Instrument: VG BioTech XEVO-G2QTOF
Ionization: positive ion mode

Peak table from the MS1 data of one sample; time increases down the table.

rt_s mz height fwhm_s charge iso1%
420 131.531 1.6e2 1 - -
421 113.017 1.8e2 3 - -
421 293.210 1.6e2 3 - -
421 441.298 1.7e2 4 - -
423 405.278 3.4e2 5 - -
423 112.518 2.4e2 2 - -
423 139.986 2.3e2 5 - -
423 224.166 2.2e2 3 - -
423 171.992 1.7e2 3 - -
423 156.987 1.2e2 3 - -
423 130.006 2.7e2 4 - -
423 163.038 2.1e2 4 - -
423 423.290 2.1e2 5 - -
423 223.988 1.9e2 2 - -
423 521.255 2.2e2 2 - -
423 253.216 1.4e2 6 - -
423 324.217 2.8e2 3 - -
423 147.930 1.7e2 7 - -
424 539.267 2.5e2 4 - -
424 423.301 1.7e2 2 - -
424 540.272 1.6e2 2 - -
424 165.984 1.2e2 2 - -
424 128.948 2.0e2 4 - -
424 199.170 2.3e2 2 - -
424 141.982 2.1e2 1 - -
424 149.133 1.4e2 5 - -
424 171.151 1.4e2 4 - -
424 183.139 1.2e2 3 - -
424 151.034 1.2e2 3 - -
424 142.121 1.6e2 1 - -
424 251.144 1.2e2 2 - -
425 186.983 2.6e2 2 - -
425 539.273 2.1e2 2 - -
425 102.013 1.7e2 3 - -
425 184.980 1.9e2 2 - -
425 143.037 1.8e2 8 - -
425 130.051 1.1e2 2 - -
425 111.521 2.4e2 9 - -
425 167.141 1.6e2 3 - -
426 224.164 1.8e2 4 - -
426 91.503 1.7e2 1 - -
426 154.990 1.3e2 1 - -
426 188.958 2.5e2 2 - -
426 295.227 1.6e2 7 - -
426 186.980 2.3e2 4 - -
426 186.955 1.6e2 5 - -
427 130.008 3.5e2 2 - -
427 183.136 1.9e2 3 - -
427 140.997 1.2e2 5 - -
427 190.957 1.6e2 1 - -
427 293.208 1.2e2 2 - -
427 90.505 3.3e2 2 - -
427 131.533 1.8e2 1 - -
427 211.163 1.2e2 3 - -
427 197.154 1.1e2 2 - -
427 113.016 2.4e2 1 - -
428 171.150 1.7e2 2 - -
428 143.039 1.8e2 1 - -
428 195.993 1.1e2 1 - -
428 255.161 1.3e2 3 - -
428 199.169 1.9e2 1 - -
428 111.518 1.7e2 1 - -
428 293.210 1.2e2 1 - -
429 147.930 2.0e2 2 - -
429 167.147 1.2e2 2 - -
429 167.142 2.4e2 3 - -
429 139.988 2.1e2 2 - -
429 130.050 1.8e2 1 - -
429 149.931 1.8e2 2 - -
429 139.985 1.5e2 2 - -
429 90.506 2.6e2 5 - -
429 589.206 2.2e2 1 - -
429 185.153 1.2e2 2 - -
429 529.185 1.1e2 3 - -
430 112.521 1.6e2 2 - -
430 171.989 1.4e2 2 - -
430 253.212 1.4e2 2 - -
430 130.008 3.6e2 7 - -
430 163.038 2.6e2 3 - -
430 91.503 1.5e2 2 - -
430 529.168 1.3e2 1 - -
430 131.534 1.4e2 2 - -
430 169.979 2.1e2 6 - -
430 94.044 1.2e2 3 - -
430 143.034 1.1e2 2 - -
431 153.128 1.8e2 1 - -
431 140.995 1.4e2 2 - -
431 199.171 1.2e2 1 - -
431 148.056 1.2e2 4 - -
431 169.974 1.6e2 1 - -
431 139.991 2.8e2 3 - -
431 111.518 2.1e2 3 - -
431 113.016 1.8e2 2 - -
431 223.992 1.3e2 2 - -
431 147.924 1.1e2 3 - -
432 184.984 3.0e2 4 - -
432 171.152 1.5e2 3 - -
432 589.215 1.2e2 3 - -
432 449.107 1.2e2 4 - -
433 149.932 1.9e2 6 - -
433 186.978 1.7e2 3 - -
433 253.215 2.0e2 4 - -
433 199.026 1.2e2 2 - -
434 186.952 2.0e2 5 - -
434 169.982 1.2e2 3 - -
434 181.156 1.1e2 1 - -
434 185.154 1.5e2 1 - -
434 154.990 1.5e2 1 - -
434 143.042 1.2e2 4 - -
434 199.173 1.1e2 4 - -
435 130.048 1.8e2 3 - -
435 147.933 1.3e2 2 - -
435 111.521 3.1e2 8 - -
435 91.502 1.9e2 2 - -
435 171.147 1.8e2 2 - -
435 186.961 1.2e2 2 - -
436 139.986 3.3e2 2 - -
436 169.977 2.5e2 3 - -
436 130.969 1.1e2 1 - -
436 188.958 1.6e2 2 - -
436 102.011 1.4e2 3 - -
436 199.168 1.8e2 3 - -
436 90.505 2.8e2 4 - -
437 163.038 2.2e2 3 - -
437 141.982 1.5e2 2 - -
437 195.995 1.2e2 3 - -
437 204.135 1.9e2 3 - -
437 160.096 1.6e2 3 - -
437 128.950 1.5e2 2 - -
437 185.152 1.4e2 4 - -
437 126.971 1.1e2 2 - -
437 147.931 1.5e2 4 - -
438 253.217 1.9e2 2 - -
438 167.143 1.5e2 2 - -
438 130.052 1.3e2 4 - -
438 251.199 1.7e2 1 - -
438 295.226 1.2e2 5 - -
438 112.518 1.6e2 4 - -
438 148.061 1.3e2 3 - -
438 186.960 1.3e2 3 - -
438 171.990 1.1e2 2 - -
439 188.956 1.6e2 3 - -
439 253.210 1.5e2 2 - -
439 156.992 1.2e2 1 - -
439 106.084 1.2e2 1 - -
439 165.981 1.4e2 4 - -
439 182.983 1.2e2 1 - -
439 143.038 1.7e2 3 - -
439 91.504 1.5e2 2 - -
439 199.987 1.3e2 1 - -
439 167.147 1.2e2 2 - -
440 186.954 1.2e2 2 - -
440 355.100 2.1e2 2 - -
440 182.958 1.8e2 2 - -
441 253.214 1.2e2 1 - -
441 148.059 1.1e2 2 - -
441 188.954 1.7e2 1 - -
441 149.929 1.5e2 2 - -
441 223.987 2.4e2 5 - -
441 199.172 1.5e2 2 - -
441 128.951 1.3e2 3 - -
441 176.094 1.1e2 3 - -
441 163.039 1.9e2 4 - -
441 186.981 1.6e2 6 - -
442 130.011 2.8e2 2 - -
442 190.953 1.7e2 3 - -
442 139.986 2.3e2 4 - -
442 224.165 1.7e2 5 - -
442 156.990 1.7e2 5 - -
442 195.996 1.5e2 3 - -
442 131.535 1.1e2 4 - -
444 153.127 2.3e2 5 - -
444 141.984 1.6e2 6 - -
444 169.977 1.5e2 2 - -
444 112.519 1.7e2 2 - -
445 130.967 2.3e2 1 - -
445 148.058 1.5e2 2 - -
445 142.122 1.2e2 5 - -
445 169.972 1.4e2 2 - -
445 143.036 1.4e2 2 - -
445 1119.858 1.2e2 1 - -
446 156.991 1.7e2 6 - -
446 102.014 1.4e2 4 - -
446 178.057 1.4e2 2 - -
446 251.201 1.6e2 3 - -
446 143.040 1.4e2 1 - -
447 1120.372 1.8e2 3 - -
447 147.932 1.5e2 3 - -
447 140.992 1.2e2 3 - -
447 199.170 2.1e2 2 - -
447 1119.843 1.2e2 1 - -
447 110.017 1.9e2 1 - -
447 163.149 1.6e2 3 - -
447 153.125 2.6e2 1 - -
448 224.163 2.3e2 2 - -
448 186.953 1.6e2 5 - -
448 281.240 1.4e2 2 - -
448 484.274 2.7e2 4 - -
448 451.232 1.6e2 3 - -
448 1119.865 1.4e2 2 - -
448 450.246 2.5e2 4 - -
448 484.263 2.2e2 3 - -
448 178.055 1.4e2 3 - -
449 139.986 2.2e2 2 - -
449 580.322 2.5e2 5 - -
449 110.020 2.4e2 4 - -
449 165.984 1.4e2 7 - -
449 431.220 1.3e2 2 - -
449 233.140 1.2e2 3 - -
449 387.181 3.3e2 3 - -
450 195.992 2.0e2 2 - -
450 142.119 1.5e2 3 - -
450 148.060 1.4e2 2 - -
450 154.990 1.4e2 2 - -
450 387.186 1.9e2 2 - -
450 498.285 1.2e2 1 - -
450 506.213 1.8e2 3 - -
451 149.026 2.5e2 2 - -
451 149.932 1.5e2 4 - -
451 139.988 2.5e2 2 - -
451 113.015 1.6e2 6 - -
451 186.981 1.5e2 7 - -
451 580.313 2.4e2 4 - -
451 147.926 1.1e2 6 - -
452 91.503 1.5e2 3 - -
452 253.215 1.4e2 5 - -
452 130.050 1.2e2 2 - -
452 182.980 1.1e2 3 - -
452 139.986 2.4e2 3 - -
452 316.286 1.8e2 3 - -
452 112.520 1.4e2 4 - -
452 182.962 1.3e2 3 - -
454 90.507 2.3e2 6 - -
454 141.983 1.6e2 3 - -
454 147.934 1.2e2 3 - -
454 153.129 2.1e2 4 - -
454 149.928 1.6e2 7 - -
454 269.208 1.5e2 4 - -
454 147.929 1.3e2 3 - -
454 223.992 1.3e2 4 - -
454 184.982 3.4e2 2 - -
454 295.219 1.3e2 2 - -
455 90.503 2.5e2 2 - -
455 223.987 1.4e2 8 - -
455 163.040 2.8e2 3 - -
455 131.533 1.9e2 2 - -
455 139.992 1.3e2 4 - -
455 111.517 1.2e2 1 - -
455 163.150 1.4e2 2 - -
456 185.153 1.3e2 2 - -
456 674.373 1.1e2 2 - -
456 188.958 2.2e2 3 - -
456 130.008 2.9e2 4 - -
456 153.126 2.7e2 3 - -
456 199.170 1.4e2 3 - -
456 197.151 1.2e2 2 - -
456 190.953 1.2e2 1 - -
456 139.984 2.5e2 1 - -
456 163.036 2.3e2 3 - -
457 251.139 1.6e2 2 - -
457 171.136 1.5e2 3 - -
457 151.037 1.2e2 1 - -
457 251.195 2.2e2 1 - -
457 130.051 1.4e2 2 - -
457 128.950 1.6e2 2 - -
457 186.982 1.4e2 1 - -
458 111.522 2.5e2 1 - -
458 242.286 2.2e2 5 - -
458 113.017 1.7e2 8 - -
458 163.042 2.1e2 2 - -
458 148.064 1.4e2 2 - -
458 130.964 1.2e2 3 - -
458 251.201 2.1e2 4 - -
458 139.991 2.0e2 2 - -
458 251.136 1.1e2 1 - -
459 130.967 1.8e2 6 - -
459 186.955 1.6e2 9 - -
459 251.141 1.2e2 3 - -
459 223.993 1.4e2 2 - -
459 111.523 3.1e2 1 - -
459 169.977 2.1e2 4 - -
459 185.156 1.2e2 2 - -
460 269.209 1.5e2 1 - -
460 141.982 1.9e2 2 - -
460 186.960 1.9e2 3 - -
461 130.007 3.5e2 3 - -
461 156.988 1.7e2 8 - -
461 111.519 1.5e2 2 - -
461 128.950 1.1e2 6 - -
461 149.926 1.3e2 2 - -
462 253.217 1.2e2 2 - -
462 494.195 2.7e2 7 - -
462 281.249 1.4e2 4 - -
462 528.236 3.4e2 5 - -
462 556.256 3.2e2 6 - -
462 1023.402 3.2e2 3 - -
462 316.105 3.1e2 5 - -
462 494.179 3.0e2 5 - -
462 326.586 2.3e2 5 - -
462 328.628 1.8e2 5 - -
462 305.573 1.6e2 5 - -
462 594.200 1.5e2 5 - -
462 188.954 1.2e2 9 - -
462 190.956 1.2e2 4 - -
464 1059.344 2.8e2 3 - -
464 514.197 2.7e2 4 - -
464 1038.412 2.0e2 5 - -
464 309.112 1.4e2 3 - -
464 316.603 1.2e2 5 - -
464 475.168 1.2e2 5 - -
464 533.171 1.2e2 5 - -
465 550.148 2.8e2 4 1 34
465 308.119 2.3e2 5 - -
465 651.142 2.2e2 4 - -
465 1059.322 1.5e2 4 - -
465 1023.375 1.4e2 5 - -
465 111.522 1.3e2 4 - -
465 327.084 1.3e2 3 - -
465 160.098 1.2e2 4 - -
465 346.597 1.1e2 6 - -
465 324.085 3.3e2 4 - -
466 281.245 2.2e2 2 - -
466 176.092 1.4e2 6 - -
466 223.985 1.2e2 2 - -
467 251.205 1.8e2 9 - -
467 269.210 1.7e2 8 - -
467 91.502 1.8e2 3 - -
467 110.024 1.8e2 2 - -
467 141.983 1.8e2 9 - -
467 169.977 1.7e2 3 - -
467 181.158 1.2e2 7 - -
467 156.987 1.2e2 2 - -
467 148.058 1.1e2 2 - -
467 181.154 1.1e2 3 - -
467 295.222 1.1e2 2 - -
468 111.520 2.3e2 2 - -
468 161.133 1.3e2 3 - -
468 140.993 1.5e2 4 - -
468 156.990 1.4e2 2 - -
468 465.242 1.2e2 4 - -
468 171.150 1.4e2 4 - -
469 465.230 1.7e2 4 - -
469 188.957 1.4e2 7 - -
469 190.960 1.2e2 3 - -
470 195.991 1.3e2 5 - -
470 153.128 1.2e2 3 - -
470 171.146 1.3e2 4 - -
471 130.007 3.0e2 2 - -
471 111.523 2.6e2 4 - -
471 213.186 1.4e2 3 - -
471 147.928 1.4e2 9 - -
471 131.533 1.4e2 7 - -
471 128.953 1.4e2 3 - -
471 251.195 1.4e2 1 - -
471 225.185 1.5e2 3 - -
471 130.963 1.4e2 5 - -
471 139.988 3.5e2 3 - -
473 113.017 3.0e2 2 - -
473 112.518 2.6e2 6 - -
473 269.214 2.3e2 3 - -
473 223.988 2.0e2 4 - -
473 199.169 1.9e2 6 - -
473 163.145 1.2e2 4 - -
473 142.120 1.6e2 5 - -
473 147.931 1.5e2 7 - -
473 224.163 1.5e2 5 - -
473 295.224 1.4e2 4 - -
473 130.967 1.6e2 4 - -
474 130.048 1.5e2 4 - -
474 197.155 1.3e2 3 - -
474 281.248 2.9e2 2 - -
474 90.509 1.8e2 2 - -
475 148.061 1.6e2 5 - -
475 182.962 1.2e2 5 - -
475 171.150 1.3e2 2 - -
475 102.011 1.3e2 1 - -
475 111.520 2.3e2 2 - -
475 156.992 1.7e2 3 - -
475 140.994 1.6e2 2 - -
475 149.931 1.5e2 3 - -
475 90.505 2.9e2 8 - -
475 163.040 2.2e2 3 - -
475 224.157 1.3e2 2 - -
475 307.158 1.2e2 2 - -
476 154.990 1.6e2 2 - -
476 114.016 1.3e2 2 - -
476 181.159 1.1e2 1 - -
476 188.956 2.2e2 1 - -
476 182.985 1.5e2 2 - -
476 227.200 1.3e2 2 - -
477 223.986 1.2e2 1 - -
477 163.034 1.1e2 2 - -
478 184.989 3.4e2 2 - -
478 143.039 2.7e2 1 - -
478 213.186 1.1e2 2 - -
478 171.152 1.5e2 3 - -
478 128.951 1.3e2 2 - -
478 269.211 1.1e2 1 - -
478 297.242 1.3e2 2 - -
478 141.982 1.5e2 2 - -
